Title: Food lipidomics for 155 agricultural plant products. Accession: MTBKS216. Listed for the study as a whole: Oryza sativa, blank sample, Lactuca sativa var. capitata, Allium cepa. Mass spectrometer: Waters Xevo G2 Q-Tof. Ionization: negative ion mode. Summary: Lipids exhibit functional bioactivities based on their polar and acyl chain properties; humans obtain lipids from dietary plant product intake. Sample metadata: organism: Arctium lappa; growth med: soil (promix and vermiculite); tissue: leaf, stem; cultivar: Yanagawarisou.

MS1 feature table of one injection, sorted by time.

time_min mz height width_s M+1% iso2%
6.55 587.506 4.0e2 8 60 -
6.55 158.977 3.3e2 8 - -
6.55 616.509 2.1e2 4 - -
6.55 670.461 1.9e2 10 - -
6.56 643.458 6.8e2 4 - -
6.56 613.490 3.8e2 4 - -
6.58 705.485 5.3e2 5 - -
6.58 732.442 1.7e2 3 - -
6.58 939.532 1.6e2 7 - -
6.58 545.713 3.8e2 4 - -
6.58 144.881 2.6e2 15 - -
6.59 630.513 6.8e2 6 - -
6.59 545.845 3.1e2 4 - -
6.59 1060.784 2.5e2 4 - -
6.60 107.025 2.0e2 7 - -
6.61 740.675 4.8e2 6 - -
6.61 148.056 3.9e2 3 - -
6.61 951.509 1.7e2 8 - -
6.63 801.622 4.1e2 5 - -
6.64 617.538 5.8e2 4 - -
6.64 320.716 2.7e2 6 - -
6.64 106.041 2.1e2 5 - -
6.65 100.932 2.9e2 6 - -
6.66 617.554 5.5e2 5 - -
6.66 772.667 4.5e2 3 - -
6.66 774.660 3.6e2 4 - -
6.66 634.500 3.5e2 4 - -
6.66 842.597 1.5e2 5 - -
6.67 197.806 5.4e2 3 - -
6.67 772.654 4.5e2 6 - -
6.67 800.671 1.7e2 2 - -
6.67 782.688 5.5e2 6 57 -
6.68 870.622 3.6e2 10 - -
6.68 802.565 2.6e2 4 - -
6.68 673.489 2.4e2 2 - -
6.68 531.484 1.8e2 3 - -
6.69 1442.930 2.1e2 3 - -
6.69 736.692 1.8e2 5 - -
6.69 888.700 1.7e2 3 - -
6.69 559.516 1.5e2 6 - -
6.70 696.459 4.3e2 4 - -
6.70 973.780 3.8e2 3 - -
6.70 322.713 3.8e2 3 - -
6.70 535.502 3.6e2 3 - -
6.70 773.671 3.2e2 3 - -
6.70 791.424 3.0e2 4 - -
6.70 938.532 2.9e2 9 - -
6.70 1085.807 2.7e2 2 - -
6.70 990.745 1.9e2 2 - -
6.70 913.708 4.4e2 6 - -
6.70 963.747 3.6e2 2 53 67
6.70 134.038 3.0e2 4 - -
6.70 691.434 2.2e2 2 - -
6.70 124.053 1.7e2 3 - -
6.71 927.774 1.7e2 2 - -
6.71 1009.774 2.2e2 4 - -
6.72 673.473 5.6e2 1 - -
6.72 694.458 5.3e2 2 - -
6.72 915.688 2.9e2 3 - -
6.72 195.810 3.6e2 2 - -
6.73 100.932 2.4e2 2 - -
6.73 322.714 2.0e2 3 - -
6.74 848.592 5.9e2 3 - -
6.74 107.022 3.5e2 2 - -
6.74 123.056 1.8e2 2 - -
6.74 517.463 1.8e2 3 - -
6.75 100.935 3.5e2 3 - -
6.75 137.008 2.6e2 2 - -
6.75 199.807 3.7e2 2 - -
6.75 197.812 3.4e2 4 - -
6.76 182.837 4.3e2 1 - -
6.76 940.531 2.5e2 2 - -
6.76 187.940 1.8e2 2 - -
6.77 691.426 3.7e2 3 - -
6.77 127.052 2.1e2 2 - -
6.77 786.615 1.8e2 2 - -
6.77 136.052 1.6e2 2 - -
6.78 148.051 3.7e2 1 - -
6.78 769.426 1.9e2 4 - -
6.78 1036.814 1.6e2 2 - -
6.78 802.556 3.6e2 2 - -
6.78 142.882 2.5e2 3 - -
6.78 106.045 2.2e2 2 - -
6.78 673.471 1.8e2 1 - -
6.79 195.813 3.1e2 2 - -
6.79 951.521 2.1e2 2 - -
6.79 672.477 3.9e2 2 - -
6.79 758.457 2.2e2 2 - -
6.80 197.807 3.5e2 4 - -
6.80 938.535 2.0e2 1 - -
6.81 158.977 4.0e2 2 - -
6.81 791.408 3.9e2 2 - -
6.81 785.700 2.4e2 3 - -
6.81 715.622 2.2e2 3 - -
6.81 802.570 1.8e2 2 - -
6.81 694.454 4.1e2 3 - -
6.81 144.882 3.3e2 4 - -
6.81 320.716 1.5e2 3 - -
6.82 622.497 3.5e2 4 - -
6.82 1465.910 1.6e2 4 - -
6.82 571.516 1.6e2 1 - -
6.83 1034.803 6.2e2 2 - -
6.83 195.813 3.1e2 2 - -
6.83 148.051 3.1e2 3 - -
6.83 142.885 2.9e2 2 - -
6.83 697.480 2.7e2 2 - -
6.84 127.052 2.3e2 4 - -
6.84 914.687 1.7e2 3 - -
6.85 322.714 3.0e2 3 - -
6.86 870.620 2.8e2 6 - -
6.87 1062.789 2.9e2 3 - -
6.87 669.444 4.4e2 3 - -
6.88 134.038 2.8e2 3 - -
6.88 697.466 2.7e2 3 - -
6.88 826.555 2.6e2 2 - -
6.88 734.462 2.4e2 2 - -
6.88 871.627 2.0e2 3 - -
6.88 784.687 1.8e2 2 - -
6.89 649.609 2.8e2 3 - -
6.89 518.464 1.9e2 2 - -
6.89 791.408 1.8e2 3 - -
6.89 696.621 1.8e2 3 - -
6.89 505.470 1.5e2 4 - -
6.89 560.515 4.7e2 2 - -
6.89 1443.927 4.7e2 2 - -
6.89 322.710 3.7e2 2 - -
6.89 1448.942 3.0e2 2 - -
6.89 137.017 2.1e2 3 - -
6.89 106.042 2.0e2 4 - -
6.89 756.657 1.9e2 4 - -
6.90 199.802 2.4e2 2 - -
6.90 1060.818 2.3e2 2 - -
6.90 587.500 2.1e2 2 - -
6.90 134.034 1.5e2 3 - -
6.90 766.687 5.4e2 3 51 -
6.90 1061.773 4.3e2 2 - -
6.90 144.882 3.5e2 2 - -
6.90 547.499 2.5e2 2 - -
6.90 146.879 1.5e2 3 - -
6.91 485.293 2.6e2 1 - -
6.91 951.503 1.7e2 3 - -
6.91 100.935 4.6e2 5 - -
6.91 195.815 3.2e2 5 - -
6.91 833.506 2.6e2 3 - -
6.91 691.433 2.5e2 4 - -
6.92 430.633 1.6e2 3 - -
6.92 320.717 3.0e2 2 - -
6.92 914.698 1.6e2 2 - -
6.92 1468.945 1.5e2 2 - -
6.93 697.476 4.3e2 12 - -
6.93 127.052 2.1e2 2 - -
6.94 670.450 1.9e2 4 - -
6.94 110.044 1.6e2 2 - -
6.94 672.467 5.8e2 8 - -
6.94 559.501 5.0e2 2 - -
6.94 937.530 4.0e2 3 - -
6.94 793.426 2.7e2 3 - -
6.94 870.625 2.5e2 2 - -
6.95 951.529 2.5e2 2 - -
6.95 1467.898 1.6e2 3 - -
6.96 505.500 5.4e2 2 - -
6.96 195.810 3.4e2 8 - -
6.96 791.411 2.0e2 2 - -
6.96 219.849 1.9e2 3 - -
6.96 792.415 1.9e2 2 - -
6.96 1467.942 2.6e2 4 - -
6.97 106.043 4.0e2 2 - -
6.97 869.555 1.7e2 3 - -
6.98 546.490 3.8e2 2 - -
6.98 144.884 3.3e2 3 - -
6.98 1544.884 2.1e2 3 - -
6.98 322.710 1.9e2 2 - -
6.98 673.472 4.1e2 3 - -
6.98 938.531 3.4e2 2 - -
6.98 199.806 2.4e2 2 - -
6.98 195.817 1.8e2 3 - -
6.99 694.459 2.7e2 1 - -
6.99 534.503 2.6e2 3 - -
6.99 320.716 2.5e2 3 - -
6.99 130.041 2.3e2 2 - -
6.99 1449.982 2.2e2 3 - -
6.99 148.051 1.9e2 5 - -
6.99 134.037 2.4e2 2 - -
6.99 142.883 3.7e2 1 - -
6.99 137.006 1.5e2 2 - -
7.00 1443.929 4.7e2 5 92 -
7.00 197.812 2.3e2 2 - -
7.00 691.430 3.3e2 2 - -
7.00 479.476 2.6e2 2 - -
7.02 769.435 2.4e2 5 - -
7.02 1448.957 2.3e2 2 - -
7.02 693.454 6.4e2 2 - -
7.02 547.495 2.4e2 1 - -
7.02 106.042 2.2e2 1 - -
7.03 938.536 3.4e2 2 - -
7.03 1422.934 1.8e2 2 - -
7.03 793.608 6.2e2 2 - -
7.03 479.484 3.1e2 2 - -
7.04 937.520 2.6e2 4 - -
7.04 148.050 2.5e2 5 - -
7.04 101.931 2.3e2 3 - -
7.04 182.837 1.6e2 5 - -
7.05 872.589 2.2e2 4 - -
7.06 1037.778 5.8e2 5 68 28
7.06 322.717 2.5e2 5 - -
7.06 559.516 1.6e2 5 - -
7.07 636.522 6.9e2 7 34 14
7.07 546.496 4.6e2 7 - -
7.07 1444.934 3.5e2 5 - -
7.08 197.813 4.3e2 4 - -
7.08 1443.910 4.2e2 5 - -
7.08 795.625 3.6e2 6 76 -
7.08 150.072 2.6e2 5 - -
7.08 916.726 2.0e2 5 - -
7.09 795.616 6.9e2 5 - -
7.10 672.479 4.4e2 5 - -
7.10 142.883 3.3e2 3 - -
7.11 669.450 6.8e2 7 - -
7.12 199.806 3.2e2 3 - -
7.12 106.044 2.2e2 5 - -
7.12 802.560 2.1e2 3 - -
7.12 829.650 3.5e2 4 - -
7.12 609.509 2.2e2 3 - -
7.12 870.626 2.2e2 5 - -
7.13 144.882 3.6e2 8 - -
7.13 791.417 2.1e2 5 - -
7.13 197.809 4.7e2 4 - -
7.13 493.506 2.5e2 3 - -
7.13 810.720 1.8e2 3 - -
7.13 697.465 4.1e2 2 - -
7.14 100.931 2.3e2 5 - -
7.15 673.475 1.8e2 3 - -
7.15 100.935 3.6e2 3 - -
7.15 670.443 2.9e2 3 - -
7.15 1064.803 2.4e2 3 - -
7.15 575.542 2.0e2 1 - -
7.16 669.462 3.8e2 3 - -
7.16 322.714 3.2e2 2 - -
7.16 990.758 1.9e2 2 78 -
7.16 1000.796 2.7e2 4 - -
7.16 546.495 2.6e2 2 - -
7.16 1446.949 5.5e2 8 - -
7.16 599.533 2.4e2 3 - -
7.16 106.043 2.2e2 1 - -
7.16 142.887 1.9e2 2 - -
7.18 696.458 3.7e2 3 - -
7.18 1063.817 3.0e2 3 - -
7.18 320.725 1.8e2 2 - -
7.18 136.054 1.8e2 4 - -
7.18 769.424 2.1e2 2 - -
7.19 938.530 3.8e2 3 - -
7.19 563.538 2.8e2 2 - -
7.19 136.048 2.3e2 3 - -
7.19 106.041 3.7e2 2 - -
7.19 123.057 2.4e2 2 - -
7.20 802.554 3.2e2 2 - -
7.20 120.059 2.0e2 3 - -
7.20 219.844 2.0e2 2 - -
7.20 1448.953 5.8e2 2 - -
7.20 769.434 2.3e2 2 - -
7.21 1443.917 2.0e2 3 - -
7.21 672.469 6.1e2 6 - -
7.22 573.517 4.4e2 5 - -
7.22 197.809 3.9e2 4 - -
7.22 174.959 2.1e2 2 - -
7.22 224.901 1.6e2 2 - -
7.23 219.851 3.0e2 1 - -
7.23 138.027 2.3e2 2 - -
7.23 563.518 2.0e2 3 - -
7.23 142.885 3.2e2 2 - -
7.23 144.878 3.2e2 2 - -
7.23 870.608 1.6e2 3 - -
7.23 756.431 1.6e2 4 - -
7.23 1449.949 3.7e2 3 - -
7.24 136.052 2.7e2 2 - -
7.24 696.464 5.4e2 6 - -
7.24 691.437 3.1e2 3 - -
7.25 1448.952 5.5e2 1 - -
7.25 951.514 3.0e2 2 57 -
7.25 791.407 2.6e2 4 - -
7.25 574.515 1.7e2 2 - -
7.25 802.554 2.1e2 2 - -
7.25 146.960 1.7e2 3 - -
7.25 187.940 1.7e2 2 - -
7.26 123.053 2.4e2 3 - -
7.26 1469.942 1.6e2 3 - -
7.26 100.936 3.2e2 5 - -
7.26 195.811 5.2e2 3 - -
7.26 485.281 2.1e2 6 - -
7.27 691.423 3.6e2 3 - -
7.27 197.814 2.4e2 2 - -
7.27 288.754 1.6e2 2 - -
7.27 694.455 4.6e2 5 - -
7.27 1422.960 2.0e2 3 - -
7.27 1444.948 1.8e2 2 - -
7.28 697.481 4.6e2 3 - -
7.28 672.465 4.5e2 2 - -
7.28 673.472 4.1e2 2 - -
7.28 123.057 4.1e2 2 - -
7.29 199.799 1.9e2 2 - -
7.29 699.487 1.7e2 1 - -
7.29 182.839 1.5e2 3 - -
7.29 197.810 5.1e2 3 - -
7.29 201.956 2.1e2 3 - -
7.30 479.486 2.8e2 3 - -
7.30 546.494 2.9e2 3 - -
7.30 125.036 1.7e2 2 - -
7.31 669.447 6.0e2 4 - -
7.31 769.437 2.5e2 2 - -
7.31 951.526 1.6e2 3 - -
7.31 1449.966 3.9e2 5 51 -
7.32 545.491 5.1e2 4 - -
7.32 1446.934 4.2e2 5 - -
7.32 698.477 1.9e2 3 - -
7.32 195.812 3.4e2 2 - -
7.32 1443.914 2.1e2 2 - -
7.32 1065.848 1.8e2 4 - -
7.34 938.546 2.9e2 3 - -
7.34 158.973 2.7e2 1 - -
7.34 697.485 3.8e2 2 - -
7.34 694.453 3.5e2 1 - -
7.34 100.932 2.0e2 1 - -
7.34 1446.960 4.8e2 3 - -
7.34 144.881 4.8e2 3 - -
7.34 320.720 3.4e2 2 - -
7.36 698.488 1.8e2 2 - -
7.36 769.413 1.6e2 2 - -
7.36 195.809 3.8e2 8 - -
7.36 1065.870 1.9e2 2 - -
7.36 226.907 1.5e2 1 - -
7.36 672.474 4.6e2 3 - -
7.36 756.426 3.6e2 2 - -
7.36 134.038 1.7e2 7 - -
7.37 791.411 2.5e2 3 - -
7.37 1450.958 2.2e2 3 - -
7.37 1443.941 1.9e2 3 - -
7.37 182.840 1.5e2 2 - -
7.37 793.421 4.6e2 1 - -
7.37 533.531 3.2e2 2 - -
7.38 938.522 3.7e2 2 - -
7.38 127.049 1.6e2 2 - -
7.38 794.703 2.7e2 2 - -
7.38 226.899 1.8e2 3 - -
7.38 670.462 1.8e2 3 - -
7.39 158.977 2.8e2 3 - -
7.39 951.530 2.0e2 2 - -
7.39 180.838 6.0e2 2 - -
7.39 318.725 2.1e2 1 - -
7.39 509.527 2.7e2 3 - -
7.40 1448.966 5.6e2 2 - -
7.42 110.039 1.7e2 2 - -
7.42 197.810 3.8e2 6 - -
7.42 144.884 3.2e2 2 - -
7.42 793.423 2.0e2 1 - -
7.42 136.052 1.6e2 5 - -
7.43 937.543 3.7e2 4 - -
7.43 124.052 3.3e2 1 - -
7.43 562.526 3.1e2 2 - -
7.43 1065.828 2.9e2 4 - -
7.43 791.408 2.6e2 2 - -
7.43 1447.966 6.0e2 5 - -
7.43 199.805 2.3e2 3 - -
7.43 174.955 2.1e2 1 - -
7.43 132.056 3.7e2 3 - -
7.43 670.463 2.4e2 2 - -
7.43 673.467 2.0e2 5 - -
7.43 734.455 1.8e2 4 - -
7.44 696.481 5.9e2 1 - -
7.44 1449.981 5.8e2 2 - -
7.44 802.540 6.2e2 2 - -
7.44 697.482 5.2e2 2 - -
7.44 100.936 3.9e2 2 - -
7.44 952.496 3.1e2 2 - -
7.44 430.630 2.2e2 2 - -
7.44 951.510 2.0e2 2 - -
7.45 219.840 3.2e2 2 - -
7.45 694.458 2.8e2 3 - -
7.45 1444.937 1.9e2 2 - -
7.45 137.012 1.5e2 5 - -
7.46 1451.963 2.9e2 1 - -
7.46 670.447 2.6e2 2 - -
7.46 673.463 2.4e2 2 - -
7.47 1448.966 4.6e2 3 - -
7.47 1450.947 3.2e2 2 - -
7.47 221.846 2.2e2 1 - -
7.48 669.457 4.6e2 3 - -
7.48 199.804 2.3e2 3 - -
7.48 158.979 1.5e2 4 - -
7.48 573.524 3.9e2 3 - -
7.49 723.977 2.0e2 2 68 -
7.49 1443.927 1.8e2 3 - -
7.49 696.463 6.7e2 2 - -
7.49 195.809 3.2e2 4 - -
7.49 793.433 2.6e2 1 - -
7.49 673.486 2.5e2 1 - -
7.49 939.505 2.2e2 2 - -
7.50 546.502 4.2e2 2 - -
7.50 1446.966 3.6e2 3 - -
7.50 698.499 2.5e2 2 - -
7.50 123.058 2.4e2 2 - -
